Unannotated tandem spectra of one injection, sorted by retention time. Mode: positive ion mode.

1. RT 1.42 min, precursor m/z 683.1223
Big peaks (30-100%): [622.027]
Mid-size peaks (5-30%): [112.049 195.006 208.047 623.039 643.973]
Small peaks (0-5%): [200.078 340.076 533.064 589.071 606.958 621.860]

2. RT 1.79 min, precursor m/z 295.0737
Big peaks (30-100%): [112.052 152.058]
Mid-size peaks (5-30%): [94.036 97.025 109.054 113.055 135.028 135.114 147.042 153.039 153.057 204.100]
Small peaks (0-5%): [107.085 205.109]

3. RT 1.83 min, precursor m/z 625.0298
Big peaks (30-100%): [622.026]
Mid-size peaks (5-30%): [477.988 540.004 558.015 623.028]
Small peaks (0-5%): [393.971 541.005]

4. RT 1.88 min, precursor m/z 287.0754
Big peaks (30-100%): [112.050 136.062]
Mid-size peaks (5-30%): [95.026]
Small peaks (0-5%): [101.030 112.086 137.066]

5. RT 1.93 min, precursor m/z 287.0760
Big peaks (30-100%): [112.050 136.062]
Mid-size peaks (5-30%): [95.023 119.040 137.061]
Small peaks (0-5%): [98.985 113.035 113.053 215.020 225.889]

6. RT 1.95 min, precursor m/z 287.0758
Big peaks (30-100%): [112.050 136.062]
Mid-size peaks (5-30%): [95.023 97.028 137.064]
Small peaks (0-5%): [113.055 149.013]

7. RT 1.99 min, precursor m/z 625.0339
Big peaks (30-100%): [622.028]
Mid-size peaks (5-30%): [477.993 540.006 623.032]
Small peaks (0-5%): [393.973 475.989 558.020]

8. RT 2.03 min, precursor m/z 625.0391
Big peaks (30-100%): [622.027]
Mid-size peaks (5-30%): [477.985 540.005 623.029]
Small peaks (0-5%): [393.970 455.987 475.993 558.020]

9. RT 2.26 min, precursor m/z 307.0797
Big peaks (30-100%): [136.061 152.056]
Mid-size peaks (5-30%): [97.028 135.030 136.037 137.063 153.041]
Small peaks (0-5%): [110.036]

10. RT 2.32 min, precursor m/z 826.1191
Big peaks (30-100%): [188.071 622.028]
Mid-size peaks (5-30%): [189.077 205.097 623.032]
Small peaks (0-5%): [206.104 624.036]

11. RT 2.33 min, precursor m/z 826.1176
Big peaks (30-100%): [188.070 622.031]
Mid-size peaks (5-30%): [205.097 623.035]
Small peaks (0-5%): [189.072]

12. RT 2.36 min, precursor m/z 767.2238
Big peaks (30-100%): [252.072 384.114]
Mid-size peaks (5-30%): [253.077 385.117]

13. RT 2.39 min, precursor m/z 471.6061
Big peaks (30-100%): [136.063 152.055]
Mid-size peaks (5-30%): [97.027 112.054 137.061 148.056 187.034 188.065 330.060 348.072 391.164]
Small peaks (0-5%): [153.054 175.035 234.040]

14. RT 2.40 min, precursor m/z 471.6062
Big peaks (30-100%): [136.061 152.056]
Mid-size peaks (5-30%): [97.028 137.061 153.060 340.212 348.071 462.107]
Small peaks (0-5%): [97.006 175.108 232.078 265.989 309.044 330.054]

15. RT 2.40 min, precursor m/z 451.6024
Big peaks (30-100%): [112.048 136.061]
Mid-size peaks (5-30%): [97.026 113.047 137.041 239.154 312.058 348.072 349.095]
Small peaks (0-5%): [96.027 113.076 137.063 266.019 300.118]

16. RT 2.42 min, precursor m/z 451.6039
Big peaks (30-100%): [112.051 136.060]
Mid-size peaks (5-30%): [97.028 330.059 348.070]
Small peaks (0-5%): [137.058 152.057 232.093 291.028 312.055 443.046]

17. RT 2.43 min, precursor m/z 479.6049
Big peaks (30-100%): [136.062 152.056]
Mid-size peaks (5-30%): [119.032 135.030 193.054 348.069 477.202]
Small peaks (0-5%): [137.060 152.015 154.046 208.085 250.094 266.151 462.084]

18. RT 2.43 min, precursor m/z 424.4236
Big peaks (30-100%): [136.062 152.055]
Mid-size peaks (5-30%): [97.027 112.049 137.046 137.069 153.060 155.040 176.993 239.134 243.134 267.105 268.120 330.062]

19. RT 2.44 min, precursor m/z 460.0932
Big peaks (30-100%): [136.061 152.057]
Mid-size peaks (5-30%): [97.027 112.049 129.105 135.031 153.056 232.082 268.101 312.052 330.058 348.029 348.070]
Small peaks (0-5%): [132.090]

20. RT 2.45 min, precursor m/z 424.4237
Big peaks (30-100%): [136.061 152.056]
Mid-size peaks (5-30%): [112.050 137.064 153.058 155.042 239.138 242.151 243.136 244.145 268.125 284.158 302.169 408.155]

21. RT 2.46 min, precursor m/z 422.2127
Big peaks (30-100%): [126.057 136.062]
Mid-size peaks (5-30%): [97.028 112.056 135.032 137.063 152.055 152.111 194.101 194.139 197.129 239.143 242.155 243.155]

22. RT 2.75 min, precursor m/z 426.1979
Big peaks (30-100%): [110.071]
Mid-size peaks (5-30%): [111.077 156.079 178.133 190.068 223.152 225.101 249.096 267.114 269.156 295.101]
Small peaks (0-5%): [88.039 136.048 252.137]

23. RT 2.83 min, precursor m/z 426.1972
Big peaks (30-100%): [110.071]
Mid-size peaks (5-30%): [127.089 130.049 155.079 156.074 165.050 207.087 208.072 218.151 227.130 235.128 249.107 278.094 295.101]

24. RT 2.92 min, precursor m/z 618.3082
Big peaks (30-100%): [244.094 393.966 475.994 477.988 540.004 558.022]
Mid-size peaks (5-30%): [267.940 309.953 315.128 331.949 351.958 373.956 415.972 455.981]

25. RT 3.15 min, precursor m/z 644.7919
Big peaks (30-100%): [205.119]
Mid-size peaks (5-30%): [129.100 144.073 155.080 159.112 183.152 187.106 226.154 227.120 240.096 258.108 258.143 413.169 541.214]

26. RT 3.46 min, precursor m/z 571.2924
Big peaks (30-100%): [231.098]
Mid-size peaks (5-30%): [84.046 102.056 129.101 136.077 187.113 213.088 231.069 232.101 235.103 240.134 242.140 258.150 569.333]

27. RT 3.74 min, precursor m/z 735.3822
Big peaks (30-100%): [231.096]
Mid-size peaks (5-30%): [232.096 643.998]
Small peaks (0-5%): [106.050 213.082 226.118 233.114 696.689]

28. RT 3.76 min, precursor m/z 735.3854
Big peaks (30-100%): [231.098]
Mid-size peaks (5-30%): [102.051 106.046 129.090 185.172 192.103 213.089 232.096 252.141 330.155 375.188 622.031 644.004 644.059]

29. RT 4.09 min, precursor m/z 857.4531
Big peaks (30-100%): [244.089 357.175 414.199 527.288]
Mid-size peaks (5-30%): [216.098 245.093 246.186 361.207 499.288 528.271 531.307 614.303 697.341 857.449]

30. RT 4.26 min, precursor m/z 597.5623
Big peaks (30-100%): [221.137]
Mid-size peaks (5-30%): [120.046 120.075 129.095 129.116 176.111 222.116 222.138 226.167 244.140 249.134 331.171 554.258 574.305]

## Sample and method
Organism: Mus musculus
Mass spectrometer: maXis
Run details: health: healthy; method: C18 reverse phase, ESI positive, maXis Impact HD; extract: methanol-water (7:3); material: jejunum; treatment: gavage of phenylalanocholic, leucocholic and tyrosocholic acid mix; background: antibiotic treated (ampicillin, vancomycin, neomycin, metronidazole)
Project: Antibiotic Mice All Tissue
Accession: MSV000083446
